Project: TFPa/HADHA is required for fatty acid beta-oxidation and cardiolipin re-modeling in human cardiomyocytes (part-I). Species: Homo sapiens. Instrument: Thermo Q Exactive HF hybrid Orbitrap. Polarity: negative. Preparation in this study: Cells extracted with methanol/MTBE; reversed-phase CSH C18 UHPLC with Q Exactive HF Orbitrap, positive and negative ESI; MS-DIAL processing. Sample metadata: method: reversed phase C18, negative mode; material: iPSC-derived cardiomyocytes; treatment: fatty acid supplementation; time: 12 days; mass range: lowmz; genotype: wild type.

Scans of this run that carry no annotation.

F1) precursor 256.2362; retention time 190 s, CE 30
strong (>30%): 256.236
medium (5-30%): 184.043
weak (<5%): 117.080 166.033 167.079

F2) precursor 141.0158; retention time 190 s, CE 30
strong (>30%): 100.949 141.019

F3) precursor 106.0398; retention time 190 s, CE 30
strong (>30%): 106.040
weak (<5%): 76.323

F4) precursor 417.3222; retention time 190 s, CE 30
strong (>30%): 213.883
medium (5-30%): 74.636 120.955 151.965

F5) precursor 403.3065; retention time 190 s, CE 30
strong (>30%): 403.308
medium (5-30%): 155.165 174.094 179.209 313.258

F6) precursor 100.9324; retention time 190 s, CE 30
strong (>30%): 100.932
weak (<5%): 91.972

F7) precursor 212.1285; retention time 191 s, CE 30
strong (>30%): 141.000 146.096 148.112
medium (5-30%): 92.049 136.043 156.012

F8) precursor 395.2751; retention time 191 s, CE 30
strong (>30%): 87.944 219.160 379.252

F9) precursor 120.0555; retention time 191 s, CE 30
strong (>30%): 120.055
medium (5-30%): 100.694 102.546

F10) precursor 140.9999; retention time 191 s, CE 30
strong (>30%): 131.089 135.063

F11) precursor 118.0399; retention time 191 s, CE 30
strong (>30%): 91.029 100.925 118.040
medium (5-30%): 106.917 114.919

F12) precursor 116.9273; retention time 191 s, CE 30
strong (>30%): 116.927
medium (5-30%): 99.925
weak (<5%): 90.008

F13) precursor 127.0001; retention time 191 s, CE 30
strong (>30%): 72.114 98.685 114.550

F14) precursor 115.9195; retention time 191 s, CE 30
strong (>30%): 89.013 99.925 115.920

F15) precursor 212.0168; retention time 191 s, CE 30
strong (>30%): 146.097 148.112
medium (5-30%): 92.049 136.043 141.000 156.012

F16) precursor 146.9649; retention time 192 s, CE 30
strong (>30%): 70.742 83.292 108.072 109.245

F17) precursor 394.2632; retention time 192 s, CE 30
strong (>30%): 86.668 91.597 105.633 112.340 158.272 218.536

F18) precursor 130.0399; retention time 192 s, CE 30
strong (>30%): 130.040
medium (5-30%): 89.013

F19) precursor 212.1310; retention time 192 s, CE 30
strong (>30%): 146.096 148.112
medium (5-30%): 92.049 134.027 136.042 141.001 156.011

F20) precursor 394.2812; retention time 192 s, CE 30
strong (>30%): 165.483 173.906 218.423 242.279

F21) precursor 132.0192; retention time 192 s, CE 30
strong (>30%): 77.013 91.029
medium (5-30%): 95.396

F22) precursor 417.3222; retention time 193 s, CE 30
strong (>30%): 79.047 169.142 217.962 332.787 403.110

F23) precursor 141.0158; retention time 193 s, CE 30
strong (>30%): 70.703 141.019

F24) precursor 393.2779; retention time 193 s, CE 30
strong (>30%): 120.851 184.928 204.824 264.191

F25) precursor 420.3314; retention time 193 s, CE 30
strong (>30%): 169.818 212.243 348.178

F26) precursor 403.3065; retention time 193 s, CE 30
strong (>30%): 104.094 104.152 220.635 303.566 400.099

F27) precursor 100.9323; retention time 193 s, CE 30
strong (>30%): 99.925 100.932

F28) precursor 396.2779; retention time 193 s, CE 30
strong (>30%): 188.915 213.766 281.888 368.366

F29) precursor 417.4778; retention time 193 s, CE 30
strong (>30%): 82.769 85.620 89.481 103.731 111.500 126.399 129.337 207.927 220.676

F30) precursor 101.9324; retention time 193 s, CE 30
strong (>30%): 101.933
weak (<5%): 95.353

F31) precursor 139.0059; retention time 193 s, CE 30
strong (>30%): 96.959 139.006
weak (<5%): 124.754

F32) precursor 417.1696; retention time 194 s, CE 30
strong (>30%): 213.743
medium (5-30%): 82.363 82.710 113.670 133.541 170.912 198.816 229.909

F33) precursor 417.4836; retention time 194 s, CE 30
strong (>30%): 80.240 175.656 194.394 220.675 250.215

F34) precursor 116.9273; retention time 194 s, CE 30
strong (>30%): 116.927
medium (5-30%): 99.925

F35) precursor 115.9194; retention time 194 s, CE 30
strong (>30%): 115.919
medium (5-30%): 89.013 99.925

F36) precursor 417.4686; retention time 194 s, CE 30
strong (>30%): 112.828 145.211 167.569 182.515 218.707 234.968 283.482

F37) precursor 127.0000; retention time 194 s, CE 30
strong (>30%): 100.840 112.749

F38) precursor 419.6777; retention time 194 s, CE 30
strong (>30%): 215.134
medium (5-30%): 86.015 93.992 102.108

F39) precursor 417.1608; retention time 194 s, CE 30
strong (>30%): 213.745
medium (5-30%): 118.010 172.138 318.953

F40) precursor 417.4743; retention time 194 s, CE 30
strong (>30%): 93.163 96.837 107.685 216.551 330.913 342.344

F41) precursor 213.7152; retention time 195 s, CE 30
strong (>30%): 146.097 148.112
medium (5-30%): 92.049 138.038 142.996 150.119 158.006

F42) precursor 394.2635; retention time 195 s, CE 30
strong (>30%): 72.601 106.748 217.559 217.580 293.810 384.152

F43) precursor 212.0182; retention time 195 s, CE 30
strong (>30%): 92.049 141.001 146.096 148.112
medium (5-30%): 134.027 136.043 156.011

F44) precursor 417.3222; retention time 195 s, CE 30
strong (>30%): 213.986
medium (5-30%): 79.122 95.497 95.891 103.734 121.474 140.202

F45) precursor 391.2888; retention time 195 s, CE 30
strong (>30%): 116.160 200.625 217.946 217.968 294.964

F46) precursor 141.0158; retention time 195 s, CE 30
strong (>30%): 118.560 124.986 130.935

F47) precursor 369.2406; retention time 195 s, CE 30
strong (>30%): 204.970 220.679 311.169
medium (5-30%): 70.847 94.866 141.259 154.222

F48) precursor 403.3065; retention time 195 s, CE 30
strong (>30%): 79.365 79.854 94.934 101.330 206.047 220.613 247.362 291.173

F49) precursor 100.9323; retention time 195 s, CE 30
strong (>30%): 99.925 100.932

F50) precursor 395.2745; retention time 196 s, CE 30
strong (>30%): 213.979
medium (5-30%): 78.992 229.031 304.250 349.796

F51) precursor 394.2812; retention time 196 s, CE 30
strong (>30%): 122.886 277.257 295.690 338.285

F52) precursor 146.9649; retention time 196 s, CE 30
strong (>30%): 73.375 78.152 79.696

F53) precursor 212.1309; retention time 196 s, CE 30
strong (>30%): 92.049 141.000 146.096 148.112
medium (5-30%): 134.027 136.043 156.011

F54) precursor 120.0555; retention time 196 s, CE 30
strong (>30%): 120.055
medium (5-30%): 73.062 79.029 116.119

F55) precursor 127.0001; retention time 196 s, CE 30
strong (>30%): 73.977 74.161 82.098 87.562

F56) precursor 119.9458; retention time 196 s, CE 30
strong (>30%): 79.029

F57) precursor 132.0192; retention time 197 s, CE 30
strong (>30%): 77.013 91.029
medium (5-30%): 76.056 86.104 100.855

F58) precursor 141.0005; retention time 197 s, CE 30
strong (>30%): 72.948 74.005 82.867

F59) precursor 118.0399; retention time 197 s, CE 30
strong (>30%): 91.029 100.925 118.040
medium (5-30%): 77.014 91.023

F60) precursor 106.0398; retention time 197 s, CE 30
strong (>30%): 106.040
weak (<5%): 72.930 74.726

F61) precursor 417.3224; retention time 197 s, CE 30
strong (>30%): 83.995 145.888 155.040 167.168 220.138 310.031

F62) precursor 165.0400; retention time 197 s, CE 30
strong (>30%): 149.009 165.040
weak (<5%): 74.990 93.000 121.028

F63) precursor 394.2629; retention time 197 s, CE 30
strong (>30%): 78.285 85.153 89.300 95.177 129.311 160.687 191.526 220.681 244.402

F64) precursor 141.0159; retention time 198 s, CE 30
strong (>30%): 114.009 115.608 141.019

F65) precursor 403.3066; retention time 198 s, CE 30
strong (>30%): 403.309
medium (5-30%): 70.022 116.972 331.267 380.714

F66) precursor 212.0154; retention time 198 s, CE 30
strong (>30%): 146.096 148.112
medium (5-30%): 92.049 134.027 136.043 141.000 156.011

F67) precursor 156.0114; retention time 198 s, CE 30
strong (>30%): 92.049 156.011
weak (<5%): 78.972 79.980 93.033 129.045

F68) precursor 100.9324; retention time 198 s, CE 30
strong (>30%): 100.932
weak (<5%): 83.930

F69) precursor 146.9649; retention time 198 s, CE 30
strong (>30%): 89.818 94.072 98.934 118.790

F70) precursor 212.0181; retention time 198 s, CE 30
strong (>30%): 141.000 146.096 148.112
medium (5-30%): 92.049 136.043 156.012

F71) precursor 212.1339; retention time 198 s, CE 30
strong (>30%): 92.049 141.001 146.096 148.112
medium (5-30%): 134.027 136.043 156.012 212.138

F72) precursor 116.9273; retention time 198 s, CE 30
strong (>30%): 116.927
medium (5-30%): 99.925
weak (<5%): 90.008

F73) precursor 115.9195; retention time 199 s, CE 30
strong (>30%): 89.013 115.919
medium (5-30%): 99.925

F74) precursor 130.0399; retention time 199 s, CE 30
strong (>30%): 130.040
medium (5-30%): 82.756 89.013 89.499 92.750

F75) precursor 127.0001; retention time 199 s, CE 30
strong (>30%): 126.904

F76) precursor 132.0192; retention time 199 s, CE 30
strong (>30%): 77.013 91.029
medium (5-30%): 122.031

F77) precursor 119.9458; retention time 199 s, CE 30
strong (>30%): 72.007 106.053

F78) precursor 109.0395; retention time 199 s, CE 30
strong (>30%): 109.039
medium (5-30%): 75.192 81.756 82.028

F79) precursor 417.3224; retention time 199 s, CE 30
strong (>30%): 203.177 220.201 232.894 242.047

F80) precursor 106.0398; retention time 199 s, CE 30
strong (>30%): 106.040
weak (<5%): 72.698 76.128 89.770

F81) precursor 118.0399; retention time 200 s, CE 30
strong (>30%): 91.029 100.925 118.040
medium (5-30%): 81.066

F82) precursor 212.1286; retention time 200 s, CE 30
strong (>30%): 146.097 148.112
medium (5-30%): 92.049 134.027 136.043 141.000 156.011

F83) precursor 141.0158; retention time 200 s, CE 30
strong (>30%): 141.020
medium (5-30%): 109.435 111.682 117.425

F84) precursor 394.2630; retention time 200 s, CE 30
strong (>30%): 217.954
medium (5-30%): 100.111 127.019 229.198 341.997

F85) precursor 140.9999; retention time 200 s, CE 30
strong (>30%): 105.118 115.919 125.919

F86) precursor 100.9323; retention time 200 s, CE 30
strong (>30%): 99.925 100.932
weak (<5%): 100.966

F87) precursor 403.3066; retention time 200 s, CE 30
strong (>30%): 403.310
medium (5-30%): 91.676 102.205 220.346 306.924

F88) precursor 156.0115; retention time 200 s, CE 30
strong (>30%): 92.049 156.012
weak (<5%): 73.900 79.980 129.045 140.081 149.857

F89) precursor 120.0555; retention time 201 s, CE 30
strong (>30%): 120.056
medium (5-30%): 117.173

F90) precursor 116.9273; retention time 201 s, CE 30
strong (>30%): 116.927
medium (5-30%): 99.925
weak (<5%): 90.008

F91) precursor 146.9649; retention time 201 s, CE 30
strong (>30%): 75.426

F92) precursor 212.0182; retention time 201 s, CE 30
strong (>30%): 146.096 148.112
medium (5-30%): 92.049 134.027 136.043 141.000 156.012

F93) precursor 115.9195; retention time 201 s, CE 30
strong (>30%): 89.013 115.919
medium (5-30%): 99.925

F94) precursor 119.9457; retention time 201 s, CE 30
strong (>30%): 120.055
medium (5-30%): 119.924 119.946 120.019

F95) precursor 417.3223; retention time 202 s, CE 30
strong (>30%): 126.212 218.447

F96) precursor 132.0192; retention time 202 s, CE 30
strong (>30%): 77.013 91.029
medium (5-30%): 87.078

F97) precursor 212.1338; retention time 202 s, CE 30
strong (>30%): 92.049 141.000 146.097 148.112
medium (5-30%): 136.043 156.012

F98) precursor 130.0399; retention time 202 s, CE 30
strong (>30%): 130.040
medium (5-30%): 89.013 98.301 123.120

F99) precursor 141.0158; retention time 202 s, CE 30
strong (>30%): 94.378 94.686 114.009 117.426 119.550 141.019

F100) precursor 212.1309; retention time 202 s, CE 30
strong (>30%): 141.001 146.096 148.112
medium (5-30%): 92.049 136.043 156.012
